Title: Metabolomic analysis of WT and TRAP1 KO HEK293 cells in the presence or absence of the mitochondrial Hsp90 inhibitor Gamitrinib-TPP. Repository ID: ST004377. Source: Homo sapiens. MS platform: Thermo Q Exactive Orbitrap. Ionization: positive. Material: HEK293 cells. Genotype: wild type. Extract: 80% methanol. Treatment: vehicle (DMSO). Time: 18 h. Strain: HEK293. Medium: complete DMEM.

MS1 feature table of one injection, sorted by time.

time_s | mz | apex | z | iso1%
1221 | 169.108 | 1.8e4 | - | -
1223 | 128.118 | 1.8e5 | 1 | 7
1224 | 178.109 | 2.4e5 | 1 | 7
1224 | 126.103 | 2.2e5 | 1 | 6
1224 | 137.082 | 2.2e5 | - | -
1224 | 99.055 | 2.0e5 | - | -
1224 | 149.082 | 1.9e5 | 1 | 8
1224 | 124.051 | 1.4e5 | - | -
1224 | 135.079 | 8.4e4 | - | -
1224 | 166.109 | 8.1e4 | - | -
1224 | 202.109 | 7.4e4 | - | -
1224 | 159.076 | 7.3e4 | - | -
1224 | 196.119 | 6.7e4 | - | -
1224 | 177.087 | 6.7e4 | - | -
1224 | 142.098 | 6.4e4 | - | -
1224 | 153.077 | 6.1e4 | - | -
1224 | 167.093 | 5.8e4 | - | -
1224 | 111.079 | 5.0e4 | - | -
1224 | 125.082 | 5.0e4 | - | -
1224 | 103.058 | 4.0e4 | - | -
1224 | 195.135 | 3.6e4 | - | -
1224 | 96.056 | 3.3e4 | - | -
1224 | 94.053 | 2.8e4 | - | -
1224 | 72.068 | 2.4e4 | - | -
1224 | 112.063 | 2.2e4 | - | -
1225 | 138.103 | 1.7e4 | - | -
1228 | 115.075 | 4.1e4 | - | -
1235 | 145.097 | 2.6e5 | - | -
1235 | 126.103 | 2.5e5 | - | -
1235 | 87.092 | 2.2e5 | - | -
1235 | 178.109 | 2.0e5 | - | -
1235 | 128.118 | 1.9e5 | - | -
1235 | 75.055 | 1.8e5 | - | -
1235 | 117.066 | 1.5e5 | - | -
1235 | 123.079 | 1.3e5 | - | -
1235 | 130.098 | 9.3e4 | - | -
1235 | 90.073 | 8.5e4 | - | -
1235 | 100.063 | 7.9e4 | - | -
1235 | 135.079 | 7.5e4 | - | -
1235 | 99.079 | 6.5e4 | - | -
1235 | 112.087 | 5.8e4 | - | -
1235 | 158.092 | 5.5e4 | - | -
1235 | 176.106 | 5.2e4 | - | -
1235 | 116.082 | 5.1e4 | - | -
1235 | 139.098 | 5.0e4 | - | -
1235 | 112.112 | 5.0e4 | - | -
1235 | 119.082 | 4.9e4 | - | -
1235 | 89.071 | 4.8e4 | - | -
1235 | 97.064 | 4.4e4 | - | -
1235 | 165.114 | 3.7e4 | - | -
1235 | 86.084 | 3.6e4 | - | -
1235 | 144.113 | 3.4e4 | - | -
1235 | 100.087 | 2.9e4 | - | -
1235 | 122.071 | 2.5e4 | - | -
1235 | 167.129 | 2.4e4 | - | -
1235 | 197.104 | 2.3e4 | - | -
1235 | 151.098 | 2.0e4 | - | -
1235 | 163.098 | 1.9e4 | - | -
1236 | 99.080 | 2.6e4 | - | -
1242 | 173.985 | 2.2e4 | - | -
1245 | 99.080 | 2.3e4 | - | -
1246 | 199.001 | 4.2e4 | - | -
1246 | 155.974 | 2.5e4 | - | -
1253 | 199.039 | 1.8e4 | - | -
1254 | 135.102 | 2.5e4 | - | -
1254 | 172.170 | 2.2e4 | - | -
1254 | 130.967 | 1.8e4 | - | -
1256 | 136.076 | 3.7e4 | - | -
1257 | 146.980 | 7.9e4 | - | -
1257 | 298.945 | 2.3e4 | - | -
1257 | 200.023 | 2.0e4 | - | -
1257 | 174.113 | 2.0e4 | - | -
1258 | 144.982 | 1.6e5 | - | -
1258 | 216.012 | 4.2e4 | - | -
1258 | 225.072 | 3.3e4 | - | -
1258 | 246.055 | 3.1e4 | - | -
1258 | 144.138 | 3.0e4 | - | -
1258 | 206.078 | 2.6e4 | - | -
1258 | 203.053 | 2.4e4 | - | -
1258 | 203.007 | 2.2e4 | - | -
1258 | 233.968 | 2.1e4 | - | -
1258 | 171.102 | 2.1e4 | - | -
1258 | 172.097 | 2.1e4 | - | -
1258 | 188.128 | 2.0e4 | - | -
1258 | 319.939 | 1.9e4 | - | -
1258 | 148.080 | 1.9e4 | - | -
1258 | 222.055 | 1.9e4 | - | -
1258 | 314.983 | 1.8e4 | - | -
1258 | 144.033 | 1.7e4 | - | -
1260 | 227.061 | 1.4e5 | - | -
1260 | 308.091 | 8.8e4 | - | -
1260 | 203.061 | 7.2e4 | - | -
1260 | 158.013 | 6.5e4 | - | -
1260 | 240.011 | 4.9e4 | - | -
1260 | 158.922 | 4.6e4 | - | -
1260 | 240.961 | 4.4e4 | - | -
1260 | 79.021 | 4.1e4 | - | -
1260 | 300.892 | 3.8e4 | - | -
1260 | 227.926 | 3.6e4 | - | -
1260 | 317.942 | 3.5e4 | - | -
